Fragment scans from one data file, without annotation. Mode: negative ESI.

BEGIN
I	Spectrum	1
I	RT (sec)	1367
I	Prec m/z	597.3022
- 125.024   47
- 131.035   22
- 143.035   50
- 159.030   20
- 161.046   100
- 179.056   89
- 221.067   63
- 459.384   20
- 553.293   38
- 553.793   32
END

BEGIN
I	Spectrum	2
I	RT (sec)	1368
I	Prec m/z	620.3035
- 131.035   21
- 143.035   37
- 159.030   14
- 161.046   88
- 179.056   75
- 221.067   49
- 323.100   19
- 553.293   100
- 553.794   70
- 554.300   17
END

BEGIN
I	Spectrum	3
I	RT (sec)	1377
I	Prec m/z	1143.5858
- 191.056   10
- 783.489   9
- 915.534   6
- 945.539   9
- 1059.572   22
- 1060.581   9
- 1077.589   100
- 1078.595   44
- 1079.589   9
- 1119.590   7
END

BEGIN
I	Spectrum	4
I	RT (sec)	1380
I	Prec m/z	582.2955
- 125.024   21
- 131.035   98
- 143.035   16
- 149.046   100
- 161.046   30
- 191.056   72
- 293.088   13
- 354.279   10
- 451.102   10
- 572.914   9
END

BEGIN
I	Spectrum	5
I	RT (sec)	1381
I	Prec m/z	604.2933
- 131.035   100
- 143.035   14
- 149.046   83
- 161.046   23
- 173.045   7
- 191.056   79
- 233.067   10
- 293.087   16
- 459.385   8
- 538.289   9
END

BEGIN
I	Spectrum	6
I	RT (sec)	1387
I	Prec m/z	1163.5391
- 191.056   15
- 765.481   7
- 783.488   10
- 915.531   8
- 945.537   9
- 1059.571   50
- 1060.579   16
- 1077.588   100
- 1078.594   30
- 1119.588   15
END

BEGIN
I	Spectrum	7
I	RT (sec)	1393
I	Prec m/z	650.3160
- 143.035   13
- 149.046   16
- 161.046   52
- 472.266   17
- 538.288   27
- 538.788   14
- 604.308   100
- 604.813   53
- 605.313   14
- 621.439   15
END

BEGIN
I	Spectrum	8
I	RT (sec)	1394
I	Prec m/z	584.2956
- 125.024   21
- 131.035   100
- 149.046   94
- 159.030   15
- 161.046   68
- 191.056   66
- 293.088   15
- 459.385   17
- 538.289   21
- 538.789   16
END

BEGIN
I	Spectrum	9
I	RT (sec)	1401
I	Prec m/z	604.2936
- 131.035   90
- 143.035   34
- 149.046   100
- 159.030   15
- 161.046   56
- 191.056   70
- 233.067   11
- 293.088   19
- 459.384   20
- 538.288   23
END

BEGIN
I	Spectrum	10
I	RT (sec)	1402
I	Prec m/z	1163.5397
- 191.056   12
- 765.481   8
- 783.488   10
- 915.532   8
- 945.538   10
- 1059.571   55
- 1060.579   18
- 1077.589   100
- 1078.595   34
- 1119.589   15
END

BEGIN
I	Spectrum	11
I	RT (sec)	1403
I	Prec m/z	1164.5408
- 191.056   23
- 783.488   14
- 1059.571   57
- 1060.579   49
- 1061.575   12
- 1077.588   100
- 1078.594   84
- 1079.588   24
- 1119.588   15
- 1120.594   14
END

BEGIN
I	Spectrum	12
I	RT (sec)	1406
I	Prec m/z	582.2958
- 125.025   36
- 129.020   11
- 131.035   100
- 143.035   17
- 149.045   59
- 161.046   31
- 173.045   11
- 191.056   77
- 293.088   9
- 518.321   8
END

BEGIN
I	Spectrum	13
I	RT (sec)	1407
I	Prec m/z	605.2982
- 131.035   100
- 143.035   18
- 149.046   59
- 161.046   40
- 173.045   8
- 191.056   80
- 192.060   7
- 233.067   7
- 293.088   7
- 459.385   14
END

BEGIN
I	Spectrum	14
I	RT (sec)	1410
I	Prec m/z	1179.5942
- 945.538   32
- 1059.572   56
- 1060.580   27
- 1077.589   97
- 1078.595   45
- 1089.580   65
- 1090.587   34
- 1107.589   100
- 1108.592   49
- 1149.607   36
END

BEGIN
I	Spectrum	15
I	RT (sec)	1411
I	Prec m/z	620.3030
- 143.035   41
- 159.030   19
- 161.046   100
- 179.057   67
- 221.067   49
- 323.100   22
- 553.293   51
- 553.793   29
- 574.297   28
- 574.801   18
END

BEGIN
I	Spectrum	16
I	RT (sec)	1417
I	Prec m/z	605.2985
- 131.035   100
- 143.035   17
- 149.045   47
- 159.030   8
- 161.046   31
- 173.045   7
- 191.056   74
- 233.066   10
- 293.088   8
- 459.385   7
END

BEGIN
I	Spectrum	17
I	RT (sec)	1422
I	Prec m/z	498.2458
- 113.024   4
- 119.035   2
- 261.186   12
- 315.188   3
- 396.216   100
- 396.715   42
- 397.218   9
- 437.342   2
- 455.353   7
- 456.358   2
END

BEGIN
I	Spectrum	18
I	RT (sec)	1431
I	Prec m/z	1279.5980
- 161.046   29
- 179.056   22
- 203.056   18
- 221.067   20
- 783.489   17
- 945.538   26
- 1089.578   100
- 1090.586   37
- 1107.587   89
- 1108.591   35
END

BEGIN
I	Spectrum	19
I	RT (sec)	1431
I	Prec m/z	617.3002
- 143.035   39
- 159.030   18
- 161.046   100
- 179.056   39
- 203.056   55
- 221.067   27
- 245.066   21
- 544.290   23
- 553.293   82
- 553.793   34
END

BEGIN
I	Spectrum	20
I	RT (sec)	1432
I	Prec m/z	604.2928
- 131.035   100
- 143.035   14
- 149.046   66
- 161.046   46
- 173.045   19
- 191.056   48
- 293.088   13
- 459.384   15
- 538.288   71
- 538.788   40
END

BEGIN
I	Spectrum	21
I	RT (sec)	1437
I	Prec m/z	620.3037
- 131.035   23
- 143.035   40
- 159.030   20
- 161.046   100
- 179.056   82
- 203.056   25
- 221.067   55
- 323.098   21
- 553.294   55
- 553.794   39
END

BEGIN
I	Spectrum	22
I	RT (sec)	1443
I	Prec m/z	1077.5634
- 161.046   9
- 191.056   8
- 621.439   14
- 783.488   20
- 784.497   8
- 945.538   100
- 946.550   42
- 947.553   8
- 1059.571   25
- 1060.579   12
END

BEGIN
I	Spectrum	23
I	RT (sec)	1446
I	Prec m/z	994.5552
- 113.024   27
- 161.046   16
- 622.439   10
- 623.440   13
- 784.490   9
- 785.494   22
- 786.499   10
- 946.550   11
- 947.553   100
- 948.546   53
END

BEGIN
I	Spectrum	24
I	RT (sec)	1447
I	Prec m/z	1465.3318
- 459.385   2
- 621.440   8
- 622.439   3
- 765.481   2
- 783.489   15
- 784.491   6
- 945.538   100
- 946.539   45
- 947.542   10
END

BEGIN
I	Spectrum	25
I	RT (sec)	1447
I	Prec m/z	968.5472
- 161.046   10
- 459.385   4
- 621.439   15
- 622.439   4
- 765.481   3
- 783.489   21
- 784.490   8
- 945.538   100
- 946.551   42
- 947.554   9
END

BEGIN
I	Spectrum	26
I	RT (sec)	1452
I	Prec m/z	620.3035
- 131.035   17
- 143.035   31
- 159.030   9
- 161.046   85
- 179.056   61
- 221.067   48
- 323.098   16
- 553.293   100
- 553.793   49
- 554.293   14
END

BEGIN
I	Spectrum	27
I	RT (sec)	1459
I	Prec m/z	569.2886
- 125.025   14
- 131.035   84
- 149.046   100
- 161.046   20
- 191.056   55
- 293.088   17
- 457.261   14
- 459.385   11
- 523.282   17
- 523.785   9
END

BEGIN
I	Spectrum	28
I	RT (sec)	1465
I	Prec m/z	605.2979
- 131.035   100
- 143.035   16
- 149.046   68
- 161.046   27
- 173.045   9
- 191.056   75
- 293.088   14
- 459.385   13
- 538.288   19
- 538.789   8
END

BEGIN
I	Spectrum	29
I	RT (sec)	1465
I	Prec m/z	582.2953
- 125.024   27
- 131.035   84
- 143.035   15
- 149.046   100
- 161.046   23
- 191.056   66
- 233.066   9
- 293.088   18
- 538.288   21
- 538.789   9
END

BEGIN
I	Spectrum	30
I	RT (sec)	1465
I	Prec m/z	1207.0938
- 191.056   19
- 783.488   10
- 945.537   10
- 1059.571   68
- 1060.579   38
- 1077.589   100
- 1078.594   52
- 1079.588   14
- 1119.589   28
- 1120.594   17
END
